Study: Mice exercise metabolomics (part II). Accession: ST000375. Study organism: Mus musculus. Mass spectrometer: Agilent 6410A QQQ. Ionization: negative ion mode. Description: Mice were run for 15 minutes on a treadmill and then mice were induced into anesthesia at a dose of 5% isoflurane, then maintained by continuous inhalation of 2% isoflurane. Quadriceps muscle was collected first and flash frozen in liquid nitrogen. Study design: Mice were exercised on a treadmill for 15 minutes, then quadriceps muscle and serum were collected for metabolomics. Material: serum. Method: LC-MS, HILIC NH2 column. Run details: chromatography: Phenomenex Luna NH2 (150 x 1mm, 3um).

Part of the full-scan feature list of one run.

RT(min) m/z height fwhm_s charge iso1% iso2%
12.13 154.951 2.4e3 12 - - -
12.18 274.054 2.8e3 90 - - -
12.33 249.039 5.9e3 99 - - -
12.43 175.045 7.5e3 58 - - -
12.60 134.896 3.4e3 151 - - -
12.60 261.058 2.7e3 33 - - -
12.63 283.266 2.7e3 63 - - -
12.65 325.019 2.7e3 16 - - -
12.81 255.234 5.0e3 123 - - -
12.85 249.041 5.3e3 21 1 15 -
12.98 199.806 2.8e3 79 - - -
13.00 233.926 2.6e3 58 - - -
13.21 160.844 3.0e3 113 - - -
13.25 233.926 3.3e3 14 - - -
13.35 195.812 4.3e3 123 - - -
13.36 248.975 4.4e3 15 - - -
13.38 175.045 8.2e3 50 - - -
13.40 325.021 2.8e3 204 - - -
13.41 255.237 4.6e3 14 - - -
13.41 162.841 2.8e3 127 1 17 -
13.41 258.923 2.6e3 96 - - -
13.51 154.949 3.3e3 108 - - -
13.65 540.055 8.2e3 9 1 21 7
13.65 210.933 8.2e3 209 - - -
13.65 662.103 3.1e3 10 1 29 -
13.68 249.039 3.3e3 66 - - -
13.68 174.956 2.3e3 61 - - -
13.71 234.924 4.1e3 82 - - -
13.71 134.894 2.5e3 15 - - -
13.73 288.911 6.8e3 129 - - -
13.80 996.011 3.5e3 155 - - -
13.96 154.949 3.4e3 13 - - -
14.00 233.926 3.5e3 47 - - -
14.03 234.927 3.5e3 17 - - -
14.08 160.845 3.4e3 6 - - -
14.16 364.893 2.4e3 40 - - -
14.20 286.914 1.4e4 129 1 18 -
14.20 210.937 7.6e3 8 - - -
14.21 172.963 6.8e3 8 - - -
14.21 162.843 2.4e3 12 - - -
14.23 197.809 5.2e3 278 - - -
14.26 209.940 2.3e3 10 - - -
14.31 255.237 4.6e3 16 - - -
14.35 232.927 1.9e4 119 - - -
14.36 175.046 7.9e3 41 - - -
14.36 210.934 7.7e3 25 1 13 -
14.36 162.841 3.0e3 22 - - -
14.38 207.072 4.4e3 28 - - -
14.46 199.810 2.5e3 11 - - -
14.50 208.936 1.8e4 153 - - -
14.50 287.914 2.6e3 55 - - -
14.51 255.235 4.3e3 9 - - -
14.53 207.072 4.4e3 8 - - -
14.53 258.924 3.0e3 63 - - -
14.56 160.846 2.8e3 14 - - -
14.58 195.813 4.0e3 14 - - -
14.60 172.960 7.5e3 153 - - -
14.60 154.951 3.5e3 29 - - -
14.60 233.926 3.1e3 7 - - -
14.61 966.000 7.7e3 154 - - -
14.63 980.016 5.7e4 155 1 22 6
14.63 955.972 2.5e4 155 1 20 37
14.63 805.988 9.1e3 4 1 21 -
14.63 119.036 3.9e3 11 - - -
14.63 194.910 3.4e3 13 - - -
14.78 258.924 2.7e3 14 - - -
14.80 247.044 5.5e3 29 - - -
14.80 312.909 2.6e3 45 - - -
14.83 233.927 3.6e3 45 - - -
14.85 283.267 2.4e3 29 - - -
14.91 197.811 4.8e3 81 - - -
14.93 134.896 3.2e3 29 1 11 -
14.98 232.927 2.1e4 29 - - -
15.00 172.960 8.3e3 29 - - -
15.00 175.046 7.5e3 29 - - -
15.00 162.842 2.6e3 29 - - -
15.01 160.845 3.3e3 59 - - -
15.03 255.237 4.3e3 36 - - -
15.03 207.074 3.6e3 11 - - -
15.10 175.048 6.8e3 7 - - -
15.11 292.895 2.4e3 37 - - -
15.13 287.915 2.6e3 81 - - -
15.15 207.072 4.2e3 30 - - -
15.16 234.925 3.9e3 28 - - -
15.20 208.937 1.7e4 29 - - -
15.21 194.908 3.5e3 43 - - -
15.21 364.892 2.8e3 83 - - -
15.28 286.915 1.6e4 81 - - -
15.33 288.913 6.9e3 47 - - -
15.33 199.806 2.5e3 9 - - -
15.35 292.891 2.5e3 7 - - -
15.38 248.974 4.5e3 41 - - -
15.38 195.812 3.8e3 11 - - -
15.38 234.924 3.4e3 7 - - -
15.46 208.939 1.7e4 44 - - -
15.46 247.045 4.5e3 47 - - -
15.48 232.928 2.2e4 47 - - -
15.48 210.935 7.5e3 47 - - -
15.48 234.928 3.4e3 9 - - -
15.53 258.924 3.3e3 48 - - -
15.61 162.843 3.0e3 40 - - -
15.63 154.950 4.1e3 81 - - -
15.63 234.926 3.7e3 29 - - -
15.65 336.902 3.1e3 82 - - -
15.76 160.846 2.3e3 24 - - -
15.80 194.911 5.8e3 36 - - -
15.80 233.929 3.6e3 33 - - -
15.80 283.268 2.3e3 48 1 27 -
15.85 134.898 4.3e3 47 - - -
15.93 172.962 8.5e3 51 - - -
15.98 272.887 3.4e3 52 - - -
16.00 188.060 1.1e4 9 - - -
16.01 161.845 3.1e3 10 - - -
16.01 159.848 3.0e3 12 - - -
16.01 344.008 2.5e3 8 - - -
16.01 288.972 2.3e3 9 - - -
16.05 175.048 8.0e3 39 - - -
16.10 258.926 3.4e3 16 - - -
16.11 207.078 4.2e3 6 - - -
16.18 207.088 4.2e3 11 - - -
16.18 117.036 2.3e3 8 - - -
16.21 119.036 1.7e4 8 - - -
16.21 241.021 7.1e3 9 - - -
16.23 137.046 6.6e4 8 - - -
16.23 133.033 1.5e4 7 1 7 -
16.23 318.997 5.2e3 9 - - -
16.23 248.992 3.8e3 9 - - -
16.23 115.022 3.7e3 7 - - -
16.23 195.830 3.1e3 9 - - -
16.23 74.040 2.9e3 8 - - -
16.25 255.253 4.1e3 7 - - -
16.31 255.243 4.1e3 20 - - -
16.31 287.920 2.3e3 10 - - -
16.31 160.851 2.3e3 10 - - -
16.33 232.943 1.6e4 14 - - -
16.33 288.928 5.2e3 14 - - -
16.33 336.915 2.3e3 14 - - -
16.35 138.980 3.0e3 7 - - -
16.35 336.909 2.7e3 13 - - -
16.36 172.967 8.1e3 13 - - -
16.36 171.014 5.0e3 7 - - -
16.36 229.021 3.3e3 7 - - -
16.38 134.908 2.6e3 8 - - -
16.40 288.920 4.9e3 13 - - -
16.40 234.933 2.5e3 13 - - -
16.41 195.818 2.8e3 32 - - -
16.43 265.050 1.8e4 9 - - -
16.45 265.057 1.6e4 8 - - -
16.45 784.154 9.2e3 8 1 30 9
16.45 248.988 3.6e3 8 - - -
16.48 272.891 3.2e3 22 - - -
16.51 137.034 2.6e3 13 - - -
16.51 348.912 2.6e3 9 - - -
16.53 207.076 4.3e3 10 - - -
16.53 134.899 2.3e3 8 - - -
16.56 255.238 4.4e3 8 - - -
16.58 366.932 6.2e3 6 - - -
16.61 198.957 3.2e3 8 - - -
16.68 286.918 1.3e4 15 1 18 -
16.70 312.913 2.3e3 22 - - -
16.71 232.930 2.1e4 15 - - -
16.71 208.941 1.5e4 11 - - -
16.71 234.928 2.8e3 20 1 15 -
16.76 247.046 3.7e3 10 - - -
16.78 255.238 4.2e3 7 - - -
16.80 346.061 9.0e3 10 - - -
16.80 194.914 3.9e3 11 - - -
16.81 361.079 3.9e4 8 - - -
16.81 175.049 8.4e3 24 - - -
16.81 360.078 5.3e3 8 - - -
16.81 194.909 3.4e3 29 - - -
16.86 288.920 5.6e3 6 - - -
16.93 175.046 8.1e3 94 - - -
16.95 233.926 3.9e3 9 - - -
16.98 286.915 1.4e4 21 - - -
16.98 248.976 3.0e3 65 - - -
17.00 197.812 3.6e3 56 - - -
17.05 287.915 2.4e3 12 - - -
17.10 160.845 2.3e3 91 - - -
17.28 312.913 2.4e3 10 - - -
17.35 195.814 2.8e3 100 - - -
17.40 207.073 4.6e3 65 - - -
17.40 233.929 3.9e3 63 - - -
17.41 172.961 9.8e3 40 - - -
17.45 208.938 1.7e4 48 - - -
17.45 255.236 4.4e3 51 - - -
17.48 233.931 3.7e3 8 - - -
17.48 336.905 3.1e3 11 - - -
17.50 210.935 7.7e3 48 - - -
17.51 286.916 1.5e4 18 1 18 -
17.53 207.075 4.5e3 8 - - -
17.53 234.929 3.2e3 15 - - -
17.56 172.963 1.0e4 8 - - -
17.56 210.938 7.2e3 16 - - -
17.65 258.922 3.6e3 16 - - -
17.66 194.909 7.4e3 14 - - -
17.66 134.897 4.4e3 14 - - -
17.68 272.887 4.8e3 16 - - -
17.71 362.053 6.4e3 9 1 12 -
17.80 209.937 2.3e3 116 - - -
17.81 255.238 3.7e3 4 - - -
17.83 312.910 2.8e3 20 - - -
17.91 208.937 1.8e4 46 - - -
18.00 286.914 1.6e4 50 - - -
18.06 247.045 4.2e3 94 - - -
18.06 234.926 3.6e3 76 1 16 -
18.08 255.235 4.2e3 36 - - -
18.08 234.925 3.8e3 21 1 15 -
18.08 364.892 3.2e3 110 1 23 -
18.11 287.914 2.8e3 59 - - -
18.13 232.928 2.5e4 94 - - -
18.16 966.001 6.7e3 222 - - -
18.20 287.915 2.9e3 21 - - -
18.26 210.934 8.0e3 50 - - -
18.26 292.894 3.0e3 23 - - -
18.28 207.070 4.0e3 10 - - -
18.28 310.905 2.3e3 74 - - -
18.31 288.913 7.6e3 94 - - -
18.35 207.073 4.5e3 46 - - -
18.36 258.924 4.7e3 42 - - -
18.38 312.910 3.4e3 30 - - -
18.38 364.889 3.1e3 5 - - -
18.41 172.961 1.1e4 46 - - -
18.41 967.001 2.7e3 222 1 18 -
18.43 980.016 7.1e4 97 1 21 6
18.43 955.972 2.9e4 89 1 20 34
18.43 805.986 1.9e4 3 1 16 -
18.43 978.978 1.5e4 3 - - -
18.43 119.036 9.4e3 4 - - -
18.43 154.951 5.5e3 107 - - -
18.43 996.011 4.4e3 88 1 23 -
18.43 982.995 3.4e3 5 1 22 -
18.43 1040.036 3.3e3 3 - - -
18.56 208.938 1.8e4 44 1 11 -
18.60 248.977 2.3e3 11 - - -
18.65 173.011 8.0e3 7 - - -
18.66 191.024 6.3e4 8 1 7 -
18.66 742.069 6.9e3 9 1 28 11
18.66 294.997 5.5e3 17 1 15 -
18.66 207.073 4.9e3 51 - - -
18.73 456.970 3.9e3 9 1 21 -
18.73 197.811 3.0e3 44 - - -
18.75 197.043 8.0e4 8 - - -
18.75 378.994 2.9e4 9 1 11 9
18.75 301.016 2.2e4 8 1 8 6
18.75 116.029 9.8e3 9 - - -
18.75 377.996 7.0e3 9 - - -
18.75 300.019 6.0e3 8 - - -
18.75 417.100 5.4e3 7 1 17 -
18.75 431.115 2.4e3 8 - - -
18.78 372.974 6.0e3 18 - - -
18.86 234.925 3.2e3 27 - - -
18.95 288.914 6.9e3 12 - - -
18.95 154.951 6.3e3 55 - - -
18.95 195.814 2.4e3 38 - - -
19.00 184.989 3.1e3 8 - - -
19.03 175.046 8.1e3 44 - - -
19.05 258.925 5.2e3 41 - - -
19.06 210.935 7.4e3 31 - - -
19.06 247.044 3.5e3 40 - - -
19.11 234.927 3.4e3 18 - - -
19.11 292.895 2.8e3 34 - - -
19.11 310.905 2.4e3 55 - - -
19.13 312.910 3.4e3 44 - - -
19.16 175.048 7.8e3 11 - - -
19.18 232.928 2.3e4 42 - - -
19.18 172.961 1.3e4 44 - - -
19.18 233.927 4.1e3 41 - - -
19.31 167.985 8.8e3 4 - - -
19.31 323.938 6.5e3 7 1 16 10
19.31 401.915 3.0e3 9 - - -
19.33 175.048 7.7e3 7 1 14 -
19.33 78.964 4.3e3 7 - - -
19.35 258.927 4.9e3 7 - - -
19.35 255.239 3.5e3 8 - - -
19.35 245.959 3.0e3 8 - - -
19.35 197.813 2.5e3 8 - - -
19.40 234.924 3.7e3 14 - - -
19.40 233.930 3.5e3 8 - - -
19.41 258.923 5.0e3 5 - - -
19.48 292.895 3.1e3 67 - - -
19.53 426.027 5.9e3 10 1 15 -
19.53 191.025 2.7e3 22 - - -
19.55 247.048 3.5e3 5 1 17 -
19.55 197.811 2.5e3 6 - - -
19.56 154.952 6.4e3 11 - - -
19.65 207.074 4.3e3 17 - - -
19.68 233.928 4.0e3 29 - - -
19.68 136.939 2.3e3 13 - - -
19.70 364.892 3.2e3 95 - - -
19.70 197.811 2.5e3 13 - - -
19.73 208.939 1.8e4 32 - - -
19.73 175.048 8.1e3 22 - - -
19.73 310.905 2.5e3 80 - - -
19.75 247.044 3.2e3 16 - - -
19.75 287.915 2.7e3 130 - - -
19.76 232.929 2.4e4 22 - - -
19.76 210.935 7.9e3 10 - - -
19.78 154.950 6.7e3 13 - - -
19.80 288.913 7.4e3 66 - - -
19.86 336.902 5.7e3 108 - - -
19.86 330.922 2.5e3 141 - - -
19.93 286.915 1.5e4 6 - - -
19.95 232.929 2.3e4 6 - - -
19.95 255.238 3.9e3 12 1 22 -
19.98 396.868 2.5e3 93 - - -
20.05 345.014 7.3e3 7 - - -
20.08 172.962 1.5e4 28 - - -
20.08 210.936 7.4e3 25 - - -
20.15 232.928 2.2e4 15 1 19 15
20.15 286.914 1.4e4 15 - - -
20.16 207.072 4.6e3 15 - - -
20.20 288.913 7.2e3 25 - - -
20.20 255.236 3.3e3 15 - - -
20.23 208.938 1.7e4 18 - - -
20.25 247.045 3.3e3 13 - - -
20.33 808.120 7.5e3 9 1 32 15
20.33 442.017 3.3e3 11 1 27 -
20.40 136.939 2.9e3 85 - - -
20.45 286.914 1.4e4 33 - - -
20.45 172.960 1.4e4 8 - - -
20.45 207.071 4.4e3 21 - - -
20.48 208.937 1.7e4 81 - - -
20.51 258.925 6.3e3 13 - - -
20.58 210.937 7.1e3 9 - - -
20.58 288.912 7.1e3 71 - - -
20.63 364.891 3.1e3 33 - - -
20.66 234.924 3.4e3 21 1 17 -
20.73 232.927 2.3e4 53 - - -
20.80 247.043 3.0e3 33 - - -
20.81 232.930 2.3e4 6 - - -
20.81 286.916 1.4e4 49 - - -
20.81 288.916 6.5e3 16 - - -
20.83 210.938 6.7e3 15 - - -
20.85 210.934 7.2e3 21 1 12 -
20.85 197.811 2.6e3 75 - - -
20.88 207.076 4.3e3 7 - - -
20.88 312.914 3.7e3 7 - - -
20.93 172.964 1.5e4 7 - - -
20.93 258.927 6.1e3 15 - - -
20.96 310.908 2.3e3 16 - - -
21.00 255.237 3.8e3 43 - - -
21.00 234.929 3.3e3 9 1 16 -
21.10 210.935 6.9e3 130 - - -
21.10 364.890 2.8e3 5 - - -
21.10 310.904 2.5e3 4 - - -
21.13 292.894 3.3e3 62 - - -
21.16 233.929 3.7e3 7 - - -
21.18 207.073 4.8e3 31 - - -
21.23 364.893 2.8e3 46 1 25 -
21.26 233.927 3.4e3 4 - - -
21.30 234.923 3.1e3 10 - - -
21.38 207.072 5.6e3 34 - - -
21.40 232.927 2.3e4 53 - - -
21.46 292.896 2.9e3 14 1 26 -
21.50 310.905 2.5e3 63 - - -
21.51 172.961 1.6e4 57 - - -
21.53 312.911 4.5e3 102 - - -
21.55 292.894 3.0e3 41 - - -
21.55 287.913 2.5e3 13 - - -
21.56 255.235 3.2e3 57 - - -
21.71 234.924 3.3e3 15 1 12 -
21.73 288.913 6.4e3 22 - - -
21.78 208.940 1.4e4 8 - - -
21.81 505.992 2.7e3 9 - - -
21.83 330.922 3.0e3 58 - - -
21.93 330.920 3.0e3 18 - - -
21.93 287.913 2.3e3 20 - - -
21.95 364.892 2.8e3 61 1 27 -
21.98 233.928 3.9e3 96 - - -
22.03 234.926 4.0e3 90 - - -
22.15 208.937 1.4e4 98 - - -
22.21 232.931 2.2e4 7 - - -
22.21 364.894 2.6e3 13 - - -
22.21 247.048 2.6e3 7 - - -
22.31 292.896 3.0e3 18 - - -
22.43 258.924 8.0e3 109 - - -
22.45 247.045 2.9e3 14 - - -
22.50 286.915 1.3e4 98 - - -
22.51 258.926 7.7e3 9 - - -
22.53 255.236 3.5e3 51 1 21 -
22.75 247.046 3.0e3 9 - - -
22.78 257.927 2.6e3 23 - - -
22.81 172.961 1.9e4 119 - - -
22.86 288.912 6.1e3 96 - - -
22.88 314.909 2.5e3 91 - - -
22.88 310.904 2.3e3 72 - - -
22.90 173.960 2.5e3 70 - - -
22.93 396.868 4.0e3 171 - - -
23.01 258.924 9.0e3 55 - - -
23.05 292.894 3.5e3 58 - - -
23.05 335.905 2.4e3 61 - - -
23.08 173.961 2.7e3 13 - - -
23.10 336.901 8.7e3 185 - - -
23.13 175.046 9.5e3 190 - - -
23.13 474.845 2.3e3 117 - - -
23.21 174.959 2.5e3 42 - - -
23.25 154.950 1.1e4 98 - - -
23.25 364.892 3.0e3 40 - - -
23.31 210.938 5.7e3 4 - - -
